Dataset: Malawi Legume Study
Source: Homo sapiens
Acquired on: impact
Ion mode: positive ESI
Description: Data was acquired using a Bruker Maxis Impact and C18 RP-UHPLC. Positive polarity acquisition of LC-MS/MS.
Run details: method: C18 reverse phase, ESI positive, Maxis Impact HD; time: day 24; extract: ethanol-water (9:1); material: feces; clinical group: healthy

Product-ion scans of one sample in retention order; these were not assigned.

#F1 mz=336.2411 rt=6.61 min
336.2431 : 100
112.0297 : 27
317.1989 : 26
314.0951 : 19
317.3287 : 18
95.0878 : 17
193.0394 : 16
299.2446 : 16
223.0493 : 16
295.2036 : 15
312.1114 : 15
137.1340 : 14
295.2261 : 14
300.1313 : 14
209.0354 : 13
224.1358 : 12
334.3141 : 11
281.1863 : 11

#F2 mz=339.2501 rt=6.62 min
339.2500 : 100
337.1012 : 23
336.2495 : 11
337.0732 : 11
97.1036 : 9
187.1159 : 9
90.0551 : 8
337.2708 : 8
332.0836 : 7
184.0746 : 7
280.2639 : 7
156.1446 : 6
303.0463 : 6
188.9828 : 6
337.2131 : 6

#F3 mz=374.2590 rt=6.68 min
374.2614 : 100
337.2008 : 18
130.9987 : 17
197.1219 : 14
149.0099 : 13
168.0276 : 11
81.0697 : 11
319.1953 : 10
231.0103 : 10
359.3416 : 9
231.1042 : 9
313.9841 : 9
353.1818 : 9
143.1440 : 8
285.1757 : 8
317.2165 : 8
245.0916 : 7
355.2722 : 7

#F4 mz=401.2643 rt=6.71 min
399.3070 : 100
305.1159 : 10
358.2507 : 10
299.1620 : 9
333.2216 : 9
367.9910 : 9
339.2628 : 9
317.1866 : 8
337.0007 : 8
398.2399 : 8
253.2392 : 8
338.2991 : 8
199.1134 : 7
215.1604 : 7
301.2654 : 7
215.1445 : 6
337.2025 : 6
398.7584 : 6

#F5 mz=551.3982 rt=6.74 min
374.2576 : 100
374.7579 : 40
337.2036 : 18
375.2604 : 13
206.1230 : 8
319.1926 : 7
338.2069 : 7
376.2478 : 5
131.0016 : 5
263.2338 : 5
243.1398 : 4
355.2135 : 4

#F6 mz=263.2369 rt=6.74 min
263.2386 : 100
245.2327 : 32
179.1803 : 24
161.1324 : 17
137.1295 : 15
123.1161 : 14
246.0863 : 12
111.1232 : 11
93.0661 : 10
150.1358 : 10
97.1031 : 10
164.1414 : 10
83.0820 : 9
81.0597 : 9
97.0634 : 9
175.1515 : 9
219.2045 : 9
147.1187 : 8

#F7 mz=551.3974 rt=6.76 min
374.2587 : 100
374.7612 : 49
337.2066 : 21
375.2581 : 16
131.0025 : 13
338.2070 : 8
206.1235 : 7
149.0106 : 7
319.1955 : 6
355.2155 : 5
551.3978 : 4

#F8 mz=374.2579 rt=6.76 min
374.2581 : 100
337.2049 : 34
355.2138 : 10
131.0011 : 9
149.0123 : 7
319.1938 : 7
263.2414 : 7
206.1247 : 5
338.2090 : 5
243.1419 : 4
167.0200 : 4
197.1234 : 3
83.0858 : 3
356.2170 : 3
93.0708 : 2
147.1150 : 2
338.2914 : 2
79.0547 : 2

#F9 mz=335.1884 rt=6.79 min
333.1525 : 100
167.0212 : 47
84.0479 : 23
174.9918 : 23
149.1191 : 22
198.1129 : 22
169.0109 : 22
333.2352 : 22
83.0920 : 21
149.0099 : 21
279.1018 : 21
317.1551 : 20
212.9481 : 18
247.0732 : 18
264.2343 : 18
116.9592 : 16
151.0943 : 16
333.0740 : 16

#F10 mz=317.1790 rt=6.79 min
317.1812 : 100
149.0517 : 10
98.9767 : 9
123.1243 : 7
315.1518 : 7
181.0519 : 6
285.1316 : 6
81.0706 : 6
169.0849 : 6
91.0381 : 5
279.1215 : 5
119.0153 : 5
257.1548 : 5
307.1778 : 5
195.0704 : 5
315.0944 : 4
252.1067 : 4
255.0670 : 4

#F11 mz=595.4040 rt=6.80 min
335.1889 : 100
317.1799 : 65
318.1817 : 22
336.1944 : 20
319.1899 : 4

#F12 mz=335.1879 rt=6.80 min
333.1482 : 100
253.0434 : 25
174.9891 : 22
333.2630 : 21
146.9993 : 19
151.9885 : 19
156.9942 : 19
159.0018 : 17
160.9700 : 16
189.0238 : 16
205.1568 : 16
281.0983 : 16
173.9915 : 16
302.0912 : 16
81.0712 : 15
166.0666 : 15
179.0141 : 15
263.0511 : 15

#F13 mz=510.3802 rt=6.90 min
142.0263 : 100
369.3525 : 62
243.2083 : 9
161.1339 : 8
370.3644 : 8
247.2351 : 8
175.1579 : 7
325.2616 : 7
170.0631 : 6
219.0499 : 5
206.2018 : 5
467.9540 : 5
287.2675 : 5
437.1793 : 5
133.0988 : 5
147.1134 : 5
217.1894 : 5
342.3265 : 5

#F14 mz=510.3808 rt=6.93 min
142.0263 : 100
369.3520 : 64
370.3538 : 21
184.0780 : 8
233.2194 : 8
143.0290 : 8
259.2404 : 7
149.1288 : 7
163.1498 : 7
207.2141 : 6
510.3774 : 6
135.1176 : 6
340.2950 : 6
374.8177 : 6
155.0148 : 6
508.3762 : 6
175.1460 : 5
337.2704 : 5

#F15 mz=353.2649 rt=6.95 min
353.2691 : 100
331.3002 : 21
233.1415 : 13
184.0745 : 12
274.2481 : 10
80.9452 : 9
83.0852 : 9
173.0288 : 9
316.9951 : 9
331.2678 : 9
335.2954 : 8
184.1697 : 8
117.0792 : 7
165.0699 : 7
330.7531 : 7
313.2916 : 7
335.2015 : 7
209.0178 : 6

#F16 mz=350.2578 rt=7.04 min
350.2562 : 100
112.0269 : 23
331.2060 : 20
240.1454 : 15
223.0458 : 15
231.1429 : 14
270.7204 : 11
196.9753 : 10
332.2257 : 9
240.2421 : 7
85.0996 : 7
159.1169 : 7
264.2687 : 7
121.1031 : 6
313.2001 : 6
151.0879 : 6
181.1158 : 6
331.2867 : 6

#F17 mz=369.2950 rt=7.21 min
369.2994 : 100
344.0192 : 8
81.0695 : 8
247.1676 : 8
214.0674 : 7
349.2494 : 7
325.1908 : 7
92.0712 : 6
243.2134 : 6
353.9603 : 6
86.0612 : 6
97.1005 : 5
184.0726 : 5
224.1628 : 5
109.1014 : 5
191.0585 : 5
302.0113 : 4
105.0738 : 4

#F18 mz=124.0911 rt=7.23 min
95.0512 : 100
83.0489 : 92
113.9655 : 92

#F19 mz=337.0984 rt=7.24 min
189.0076 : 100
174.9864 : 43
212.0313 : 43
149.0116 : 42
245.1219 : 37
261.1284 : 35
273.8744 : 34
223.0311 : 33
224.0264 : 31
181.0520 : 29
199.0247 : 29
198.9983 : 26
255.0585 : 26
147.9970 : 25
182.9973 : 24
239.0142 : 24
241.0577 : 24
305.3014 : 24

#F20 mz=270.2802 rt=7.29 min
270.2768 : 100
186.1740 : 10
251.2038 : 9
254.2529 : 8
173.9742 : 7
149.1340 : 6
185.9878 : 6
153.1274 : 5

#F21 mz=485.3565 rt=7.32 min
485.3611 : 100
313.2756 : 28
467.3978 : 11
315.1652 : 9
247.0627 : 8
174.0691 : 8
85.1025 : 7
482.2781 : 7
89.0400 : 7
337.2131 : 7
450.2776 : 7
172.1180 : 6
314.2724 : 6
239.2385 : 6
312.3096 : 6
409.7538 : 6
114.0075 : 6
140.0677 : 6

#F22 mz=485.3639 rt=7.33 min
485.3589 : 100
313.2757 : 42
299.2553 : 18
312.2560 : 13
449.2585 : 10
248.1353 : 10
183.1158 : 9
140.0756 : 8
299.0729 : 8
190.0994 : 8
413.7610 : 8
414.2670 : 7
418.1904 : 7
105.0621 : 7
216.9292 : 7
276.1030 : 7
109.9685 : 7
314.2379 : 7

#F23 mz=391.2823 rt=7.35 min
391.2789 : 100
363.2190 : 11
107.0876 : 8
355.2673 : 6
173.9140 : 6
330.9432 : 6
373.3335 : 6
264.2941 : 5
133.1000 : 5
381.2433 : 5
251.1230 : 5
303.2282 : 5
245.1180 : 4
253.1594 : 4
302.1031 : 4
224.0472 : 4
345.2166 : 4
80.9471 : 4

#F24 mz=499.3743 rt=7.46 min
499.3767 : 100
481.3661 : 37
467.3441 : 31
399.2898 : 22
497.3439 : 13
482.3576 : 10
441.3391 : 9
111.0409 : 9
468.3608 : 8
483.3700 : 7
397.2739 : 7
467.2645 : 7
397.2300 : 7
400.2923 : 7
479.3977 : 6
140.0697 : 6
196.1220 : 6
316.2184 : 6

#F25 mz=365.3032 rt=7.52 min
365.3005 : 100
363.2848 : 41
259.2380 : 9
248.1441 : 8
363.3568 : 8
282.9478 : 7
141.1246 : 7
163.1467 : 7
273.2614 : 7
259.1144 : 6
107.0466 : 6
213.0836 : 5
299.9691 : 5

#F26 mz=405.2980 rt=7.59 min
405.2959 : 100
360.3278 : 7
339.2267 : 4
362.1862 : 4
341.2307 : 3
339.1551 : 3
255.0976 : 3
303.2237 : 2
257.1702 : 2
361.3232 : 2
379.9711 : 2
129.0733 : 2
264.2389 : 2
213.0890 : 2
304.2151 : 2
120.0802 : 2
264.1950 : 2
357.2273 : 2

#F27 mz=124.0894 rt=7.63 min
124.0865 : 100
115.9721 : 12
79.0334 : 5
83.0591 : 4

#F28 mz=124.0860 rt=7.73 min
124.0867 : 100
115.9691 : 2

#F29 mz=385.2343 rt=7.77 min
385.2386 : 100
338.3416 : 14
339.3450 : 10
383.3258 : 10
93.0746 : 9
122.9394 : 9
298.7921 : 8
111.1163 : 7
199.1499 : 7
242.9796 : 7
323.2733 : 7
83.0204 : 6
90.9754 : 6
109.0939 : 6
253.1642 : 6
287.1185 : 6
289.0917 : 6
321.3170 : 6

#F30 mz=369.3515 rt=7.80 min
369.3485 : 100
367.3284 : 16
257.2281 : 15
151.1468 : 15
148.1192 : 13
259.2479 : 13
95.0857 : 12
321.7915 : 11
287.2715 : 10
142.0749 : 9
173.1355 : 9
273.2679 : 9
245.2305 : 9
243.2125 : 9
83.0205 : 8
95.0646 : 8
137.1243 : 8
143.1060 : 8

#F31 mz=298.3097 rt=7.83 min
298.3119 : 100
184.8871 : 23
256.2672 : 14
255.1535 : 6
239.2300 : 6
256.9077 : 5
257.2450 : 5
145.0115 : 5
265.0726 : 5

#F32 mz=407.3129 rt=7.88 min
407.3139 : 100
281.2527 : 11
184.0768 : 10
264.2674 : 7
363.7886 : 7
405.2320 : 7
382.8094 : 7
256.9756 : 6
352.8533 : 6
405.2614 : 6
349.3146 : 6
269.0097 : 5
349.1096 : 5
115.9630 : 5
229.1522 : 5

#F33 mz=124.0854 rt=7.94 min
124.0875 : 100
84.0536 : 4
107.0565 : 4
83.0619 : 4
95.0854 : 4
116.9726 : 3

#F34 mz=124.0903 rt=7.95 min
124.0872 : 100
74.9340 : 5
116.9716 : 3

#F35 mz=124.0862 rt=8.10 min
124.0876 : 100
116.9699 : 3
122.0721 : 3

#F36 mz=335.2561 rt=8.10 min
317.2950 : 100
318.2990 : 84
88.0778 : 82
121.1072 : 73
130.9990 : 73
213.1138 : 64
190.8996 : 55
280.8347 : 52
317.2226 : 52
214.1179 : 50
276.1564 : 45
80.9477 : 43
274.8879 : 43

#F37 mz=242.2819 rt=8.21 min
242.2834 : 100
147.0899 : 7

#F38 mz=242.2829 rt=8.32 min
242.2821 : 100
226.1793 : 15
125.0290 : 9
113.0552 : 9
146.0787 : 6
184.8886 : 6
226.1058 : 5

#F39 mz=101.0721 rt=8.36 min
101.0708 : 100
98.0054 : 17
83.9952 : 10

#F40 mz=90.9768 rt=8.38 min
78.9994 : 100
89.0107 : 80
88.5041 : 43

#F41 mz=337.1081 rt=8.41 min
337.1037 : 100
321.3027 : 14
218.7996 : 12
316.1356 : 7
335.2670 : 6
137.1303 : 5
183.1339 : 5
158.1117 : 4
164.1193 : 4
318.8824 : 4
272.0435 : 4
272.8722 : 4
296.1494 : 4
335.1505 : 4

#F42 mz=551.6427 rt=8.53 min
551.6346 : 100
298.3476 : 27
184.8886 : 23
549.5030 : 20
476.8133 : 19
80.9477 : 19
549.8317 : 17
549.3956 : 16
522.5341 : 15
296.3291 : 14
132.9832 : 13
415.2839 : 13
91.9715 : 12
164.9001 : 12
326.3073 : 12
541.8406 : 12
354.2341 : 11
179.1485 : 11

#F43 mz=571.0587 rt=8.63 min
571.0522 : 100
568.5645 : 29
282.2822 : 20
557.0225 : 17
233.1775 : 14
300.3021 : 13
532.3616 : 11
225.1611 : 10
117.0925 : 10
352.7995 : 10
300.8121 : 9
342.8029 : 9
361.2919 : 9
562.8013 : 9
236.9944 : 9
267.1480 : 9
270.8653 : 9
228.8134 : 8

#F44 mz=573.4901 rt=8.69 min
570.7212 : 100
573.4903 : 61
571.0487 : 49
571.3890 : 22
85.1034 : 19
336.9299 : 12
506.9936 : 12
532.3602 : 11
525.2383 : 11
570.9283 : 11
379.6613 : 10
282.8536 : 10
571.7245 : 9
213.0704 : 9
140.0613 : 8
324.8191 : 8
340.3487 : 8
213.1316 : 8

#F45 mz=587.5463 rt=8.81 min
587.5517 : 100
226.9536 : 11
335.2477 : 10
585.4705 : 9
184.8901 : 9
189.0354 : 8
149.1301 : 8
285.3102 : 7
369.7666 : 6
516.6585 : 6
117.0917 : 6
467.9863 : 6
284.8154 : 5
80.9544 : 5
270.1327 : 5
290.9325 : 5
365.1074 : 5
204.0891 : 4

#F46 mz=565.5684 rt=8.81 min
282.2810 : 100
565.5698 : 78
310.3163 : 56
563.3761 : 31
226.9469 : 27
299.3052 : 25
281.3064 : 23
90.9775 : 21
352.8042 : 19
311.3155 : 16
184.8893 : 16
309.3210 : 15
283.2905 : 14
284.8116 : 13
300.3051 : 13
158.9659 : 13
236.0034 : 11
327.3248 : 11

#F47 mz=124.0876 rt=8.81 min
124.0870 : 100
107.0581 : 2
83.0564 : 1
115.9595 : 1

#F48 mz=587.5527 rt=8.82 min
587.5469 : 100
585.4334 : 6
186.1227 : 5
292.2455 : 5
352.8038 : 5
95.0873 : 5
448.7240 : 4
248.8580 : 4
125.0764 : 4
228.8138 : 3
336.2641 : 3
311.2880 : 3
521.0496 : 3
218.9315 : 3
339.2867 : 3
584.2795 : 3
584.5051 : 3
343.1679 : 3

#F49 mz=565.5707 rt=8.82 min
565.5691 : 100
310.3076 : 95
282.2792 : 66
283.2820 : 27
352.8073 : 22
563.3751 : 20
158.9645 : 17
299.3050 : 17
309.3249 : 16
311.3197 : 15
300.2990 : 13
327.3390 : 12
84.0787 : 9
284.8104 : 9
284.2907 : 8
286.8260 : 8
473.7287 : 7
213.1802 : 7

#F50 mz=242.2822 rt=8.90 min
242.2849 : 100
99.1144 : 12
183.0686 : 7
224.2098 : 7
182.8860 : 7
134.0898 : 7
116.0591 : 6
130.0343 : 5
143.0026 : 5
184.8866 : 5
194.8546 : 5
211.8383 : 4

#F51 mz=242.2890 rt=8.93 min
85.1035 : 100
178.9521 : 34
184.8866 : 31

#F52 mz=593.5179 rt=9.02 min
236.2381 : 100
264.2672 : 83
576.5722 : 73
313.2784 : 62
337.2782 : 40
577.5756 : 33
576.5082 : 33
575.5029 : 27
283.2827 : 23
282.2803 : 22
338.2729 : 20
265.2720 : 19
578.5672 : 18
81.0712 : 15
590.4700 : 12
231.1027 : 11
380.0200 : 11
90.9693 : 10

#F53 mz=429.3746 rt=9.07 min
429.3719 : 100
226.9526 : 29
90.9772 : 21
165.0882 : 19
163.1159 : 13
205.1247 : 10
177.0901 : 8
427.3076 : 7
158.9617 : 6
159.1156 : 6
203.1053 : 6
167.0691 : 5
191.1054 : 5
411.3609 : 5
190.8988 : 5
151.0764 : 4
137.0939 : 4
164.1191 : 4

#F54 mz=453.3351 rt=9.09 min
453.3320 : 100
187.0371 : 96
184.8932 : 18
451.2292 : 8
188.0310 : 8
279.1599 : 7
285.8169 : 7
226.9455 : 7
147.0011 : 7
168.9205 : 7
284.8479 : 6
90.9775 : 6
436.4138 : 6
385.7466 : 6
216.9221 : 6
256.9925 : 6
189.9954 : 6
120.9837 : 5

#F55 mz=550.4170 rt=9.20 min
298.3497 : 100
244.9571 : 41
548.3102 : 39
296.3304 : 35
184.8851 : 34
80.9516 : 32
158.9657 : 32
159.0264 : 31
208.1270 : 30
249.1667 : 30
142.0765 : 28
234.1322 : 28
298.3270 : 28
530.3420 : 28
547.3714 : 28
173.1340 : 27
533.3391 : 27
226.9116 : 26

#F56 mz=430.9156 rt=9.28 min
226.9502 : 100
429.3673 : 23
158.9627 : 21
165.0975 : 13
429.2916 : 9
97.0995 : 7
85.0999 : 7
90.9740 : 7
280.8768 : 5
123.1170 : 5
219.1394 : 5
401.2931 : 5
211.0254 : 5
341.2922 : 5
166.0960 : 4
196.9855 : 4
348.0354 : 4
90.9598 : 4

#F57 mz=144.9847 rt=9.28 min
121.9651 : 100
144.9811 : 28
131.9630 : 12
123.9642 : 4

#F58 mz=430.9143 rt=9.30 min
226.9519 : 100
158.9658 : 50
90.9771 : 33
429.2862 : 25
429.3710 : 18
227.9616 : 16
233.1546 : 15
294.9277 : 12
205.1259 : 12
215.0237 : 12
362.9208 : 12
252.8781 : 11
279.2607 : 11
429.1754 : 11
165.0861 : 10
107.9648 : 9
428.3517 : 9
428.9953 : 9

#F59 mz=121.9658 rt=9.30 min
121.9654 : 100
103.9564 : 5

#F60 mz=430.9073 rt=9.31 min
226.9517 : 100
90.9769 : 52
158.9638 : 41
429.3698 : 30
184.8907 : 20
429.3192 : 14
133.1027 : 10
135.0816 : 9
227.9566 : 9
428.3136 : 8
226.7399 : 8
185.8904 : 7
238.1018 : 7
374.9381 : 7
391.8301 : 7
301.0977 : 7
203.0503 : 6
163.1165 : 6
